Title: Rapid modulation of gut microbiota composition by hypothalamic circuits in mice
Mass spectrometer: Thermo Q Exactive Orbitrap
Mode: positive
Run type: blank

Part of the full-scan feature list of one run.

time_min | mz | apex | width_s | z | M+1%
8.67 | 224.011 | 1.7e5 | 93 | - | -
8.67 | 148.993 | 1.6e5 | 19 | - | -
8.67 | 155.081 | 1.3e5 | 48 | - | -
8.67 | 140.082 | 1.2e5 | 45 | - | -
8.67 | 134.118 | 1.2e5 | 19 | - | -
8.67 | 180.990 | 1.2e5 | 109 | - | -
8.67 | 136.048 | 1.0e5 | 22 | - | -
8.67 | 141.958 | 1.0e5 | 26 | - | -
8.67 | 148.097 | 8.1e4 | 29 | - | -
8.67 | 96.057 | 7.6e4 | 138 | - | -
8.67 | 409.314 | 7.4e4 | 90 | - | -
8.67 | 97.076 | 7.1e4 | 96 | - | -
8.67 | 99.055 | 6.5e4 | 45 | - | -
8.67 | 114.062 | 6.2e4 | 32 | - | -
8.67 | 227.125 | 5.9e4 | 19 | - | -
8.67 | 241.002 | 5.8e4 | 16 | - | -
8.67 | 182.154 | 5.4e4 | 29 | - | -
8.67 | 355.339 | 5.1e4 | 32 | - | -
8.67 | 169.133 | 5.0e4 | 86 | - | -
8.67 | 68.050 | 4.9e4 | 504 | - | -
8.67 | 268.046 | 4.6e4 | 26 | - | -
8.67 | 199.108 | 4.4e4 | 84 | - | -
8.72 | 66.034 | 2.5e5 | 48 | - | -
8.72 | 75.055 | 1.4e5 | 54 | - | -
8.72 | 209.092 | 1.1e5 | 395 | - | -
8.72 | 138.066 | 6.5e4 | 64 | - | -
8.72 | 170.092 | 5.7e4 | 58 | - | -
8.72 | 190.107 | 5.4e4 | 35 | - | -
8.72 | 109.076 | 3.8e4 | 54 | - | -
8.72 | 181.097 | 3.8e4 | 61 | - | -
8.72 | 347.044 | 3.4e4 | 16 | - | -
8.72 | 212.986 | 3.4e4 | 38 | - | -
8.77 | 139.076 | 4.9e5 | 19 | - | -
8.77 | 213.983 | 4.7e5 | 29 | - | -
8.77 | 172.956 | 4.3e5 | 32 | - | -
8.77 | 217.096 | 4.1e5 | 10 | - | -
8.77 | 292.023 | 3.5e5 | 22 | - | -
8.77 | 161.101 | 3.0e5 | 13 | - | -
8.77 | 367.126 | 2.6e5 | 22 | - | -
8.77 | 272.038 | 2.6e5 | 22 | - | -
8.77 | 139.109 | 2.6e5 | 19 | - | -
8.77 | 139.131 | 2.3e5 | 19 | - | -
8.77 | 126.077 | 1.5e5 | 13 | - | -
8.77 | 294.020 | 1.5e5 | 22 | - | -
8.77 | 174.953 | 1.3e5 | 29 | - | -
8.77 | 139.099 | 1.2e5 | 19 | - | -
8.77 | 215.979 | 1.1e5 | 32 | - | -
8.77 | 369.125 | 9.5e4 | 19 | - | -
8.77 | 229.014 | 6.8e4 | 29 | - | -
8.77 | 154.097 | 6.8e4 | 109 | - | -
8.77 | 594.376 | 6.5e4 | 16 | - | -
8.77 | 110.522 | 5.7e4 | 77 | - | -
8.77 | 160.097 | 5.5e4 | 29 | - | -
8.77 | 89.035 | 4.2e4 | 19 | - | -
8.77 | 198.124 | 3.9e4 | 22 | - | -
8.77 | 164.107 | 3.6e4 | 64 | - | -
8.83 | 139.128 | 2.9e5 | 10 | - | -
8.83 | 83.081 | 2.7e5 | 13 | - | -
8.83 | 91.107 | 2.7e5 | 13 | - | -
8.83 | 269.038 | 6.7e4 | 19 | - | -
8.83 | 269.044 | 5.4e4 | 22 | - | -
8.83 | 168.113 | 4.1e4 | 135 | - | -
8.83 | 68.045 | 3.5e4 | 225 | - | -
8.83 | 214.118 | 2.9e4 | 32 | - | -
8.88 | 205.097 | 9.0e4 | 29 | - | -
8.88 | 81.064 | 6.2e4 | 135 | - | -
8.99 | 184.933 | 2.4e5 | 13 | - | -
8.99 | 230.915 | 1.6e5 | 13 | - | -
8.99 | 186.930 | 1.5e5 | 13 | - | -
8.99 | 196.910 | 1.4e5 | 13 | - | -
8.99 | 81.042 | 1.4e5 | 10 | - | -
8.99 | 106.086 | 1.4e5 | 10 | - | -
8.99 | 225.959 | 1.3e5 | 13 | - | -
8.99 | 232.912 | 1.3e5 | 13 | - | -
8.99 | 198.907 | 1.1e5 | 16 | - | -
8.99 | 308.955 | 6.1e4 | 22 | - | -
8.99 | 74.071 | 5.4e4 | 29 | - | -
8.99 | 251.910 | 4.3e4 | 19 | - | -
8.99 | 105.110 | 3.5e4 | 96 | - | -
8.99 | 144.175 | 2.7e4 | 35 | - | -
8.99 | 108.081 | 2.5e4 | 16 | - | -
8.99 | 212.139 | 2.5e4 | 16 | - | -
9.09 | 172.119 | 2.6e5 | 16 | - | -
9.15 | 84.066 | 7.9e4 | 16 | - | -
9.15 | 212.103 | 3.1e4 | 67 | - | -
9.15 | 180.138 | 2.2e4 | 26 | - | -
9.20 | 140.044 | 4.5e5 | 13 | - | -
9.20 | 387.038 | 4.5e5 | 13 | - | -
9.20 | 178.054 | 4.1e5 | 13 | - | -
9.20 | 112.051 | 3.8e5 | 196 | - | -
9.20 | 60.081 | 3.8e5 | 35 | - | -
9.20 | 200.036 | 2.9e5 | 13 | - | -
9.20 | 157.065 | 2.9e5 | 13 | - | -
9.20 | 63.017 | 2.4e5 | 13 | - | -
9.20 | 83.080 | 2.3e5 | 22 | - | -
9.20 | 251.018 | 2.3e5 | 13 | - | -
9.20 | 81.042 | 1.4e5 | 32 | - | -
9.20 | 389.038 | 1.3e5 | 13 | - | -
9.20 | 141.066 | 1.1e5 | 74 | - | -
9.20 | 154.072 | 8.7e4 | 10 | - | -
9.20 | 181.133 | 8.0e4 | 331 | - | -
9.20 | 377.324 | 7.5e4 | 222 | - | -
9.20 | 208.119 | 6.1e4 | 109 | - | -
9.20 | 111.067 | 5.4e4 | 16 | - | -
9.20 | 85.040 | 5.2e4 | 173 | - | -
9.20 | 100.051 | 5.0e4 | 64 | - | -
9.20 | 172.108 | 4.4e4 | 51 | - | -
9.20 | 217.154 | 4.2e4 | 29 | - | -
9.20 | 228.134 | 4.2e4 | 99 | - | -
9.20 | 225.123 | 4.0e4 | 32 | - | -
9.20 | 135.092 | 3.8e4 | 54 | - | -
9.20 | 122.071 | 3.7e4 | 51 | - | -
9.20 | 89.079 | 3.6e4 | 225 | - | -
9.20 | 372.289 | 3.4e4 | 54 | - | -
9.20 | 199.108 | 3.2e4 | 51 | - | -
9.20 | 147.113 | 2.7e4 | 32 | - | -
9.25 | 62.060 | 4.3e5 | 32 | - | -
9.25 | 127.073 | 3.2e5 | 16 | - | -
9.25 | 143.081 | 2.9e5 | 38 | - | -
9.25 | 286.994 | 2.3e5 | 13 | - | -
9.25 | 142.123 | 2.0e5 | 19 | - | -
9.25 | 247.964 | 2.0e5 | 16 | - | -
9.25 | 267.950 | 1.8e5 | 16 | - | -
9.25 | 184.073 | 1.5e5 | 90 | - | -
9.25 | 162.112 | 1.3e5 | 19 | - | -
9.25 | 166.081 | 9.0e4 | 382 | - | -
9.25 | 145.108 | 7.3e4 | 42 | - | -
9.25 | 138.055 | 4.6e4 | 80 | - | -
9.25 | 206.055 | 4.4e4 | 64 | - | -
9.25 | 520.332 | 3.9e4 | 54 | - | -
9.25 | 156.113 | 3.8e4 | 64 | - | -
9.25 | 183.113 | 3.1e4 | 26 | - | -
9.31 | 80.948 | 3.1e5 | 45 | - | -
9.31 | 325.908 | 4.7e4 | 19 | - | -
9.31 | 141.983 | 4.3e4 | 90 | - | -
9.31 | 227.139 | 2.7e4 | 58 | - | -
9.36 | 188.131 | 2.7e5 | 16 | - | -
9.36 | 121.974 | 1.6e5 | 61 | - | -
9.36 | 82.945 | 1.1e5 | 58 | - | -
9.36 | 123.972 | 6.5e4 | 58 | - | -
9.36 | 181.014 | 4.9e4 | 100 | - | -
9.36 | 81.048 | 4.6e4 | 19 | - | -
9.36 | 85.076 | 3.1e4 | 19 | - | -
9.36 | 211.108 | 2.8e4 | 19 | - | -
9.36 | 212.986 | 2.4e4 | 29 | - | -
9.41 | 184.097 | 2.8e5 | 10 | - | -
9.41 | 225.959 | 9.4e4 | 13 | - | -
9.41 | 196.910 | 4.8e4 | 13 | - | -
9.41 | 198.907 | 4.4e4 | 13 | - | -
9.41 | 112.896 | 3.3e4 | 32 | - | -
9.41 | 308.858 | 2.6e4 | 13 | - | -
9.47 | 230.915 | 1.6e5 | 42 | - | -
9.47 | 142.122 | 1.5e5 | 19 | - | -
9.47 | 186.930 | 1.3e5 | 13 | - | -
9.47 | 209.946 | 6.8e4 | 26 | - | -
9.47 | 95.057 | 6.0e4 | 51 | - | -
9.47 | 247.847 | 4.5e4 | 13 | - | -
9.47 | 299.182 | 4.4e4 | 113 | - | -
9.47 | 94.126 | 3.1e4 | 42 | - | -
9.47 | 267.171 | 3.1e4 | 35 | - | -
9.47 | 142.948 | 2.9e4 | 16 | - | -
9.47 | 65.013 | 2.9e4 | 22 | - | -
9.52 | 146.092 | 3.5e5 | 35 | - | -
9.52 | 213.983 | 3.3e5 | 42 | - | -
9.52 | 154.990 | 5.1e4 | 58 | - | -
9.52 | 158.092 | 3.4e4 | 109 | - | -
9.57 | 116.093 | 3.4e5 | 13 | - | -
9.57 | 130.061 | 1.9e5 | 32 | - | -
9.57 | 154.061 | 3.5e4 | 38 | - | -
9.57 | 128.143 | 3.2e4 | 22 | - | -
9.57 | 139.095 | 2.4e4 | 45 | - | -
9.63 | 60.081 | 3.3e5 | 13 | - | -
9.63 | 76.088 | 3.3e5 | 10 | - | -
9.63 | 116.082 | 3.2e5 | 32 | - | -
9.63 | 172.956 | 2.8e5 | 42 | - | -
9.63 | 265.051 | 2.8e5 | 13 | - | -
9.63 | 277.004 | 2.6e5 | 13 | - | -
9.63 | 83.040 | 2.5e5 | 22 | - | -
9.63 | 146.082 | 2.1e5 | 16 | - | -
9.63 | 88.051 | 2.0e5 | 26 | - | -
9.63 | 83.080 | 1.9e5 | 13 | - | -
9.63 | 141.102 | 1.8e5 | 109 | - | -
9.63 | 257.019 | 1.7e5 | 16 | - | -
9.63 | 181.988 | 1.3e5 | 61 | - | -
9.63 | 141.958 | 1.1e5 | 38 | - | -
9.63 | 140.082 | 9.7e4 | 132 | - | -
9.63 | 144.077 | 9.1e4 | 45 | - | -
9.63 | 95.056 | 6.6e4 | 363 | - | -
9.63 | 155.093 | 5.6e4 | 29 | - | -
9.63 | 83.071 | 4.1e4 | 74 | - | -
9.63 | 200.139 | 4.0e4 | 93 | - | -
9.63 | 90.977 | 3.7e4 | 26 | - | -
9.63 | 155.129 | 3.0e4 | 67 | - | -
9.63 | 194.092 | 3.0e4 | 26 | - | -
9.63 | 212.139 | 2.9e4 | 125 | - | -
9.68 | 139.050 | 4.6e5 | 38 | 1 | 7
9.68 | 132.077 | 2.2e5 | 71 | - | -
9.68 | 124.138 | 2.2e5 | 16 | - | -
9.68 | 82.042 | 2.1e5 | 546 | - | -
9.68 | 148.097 | 1.5e5 | 16 | - | -
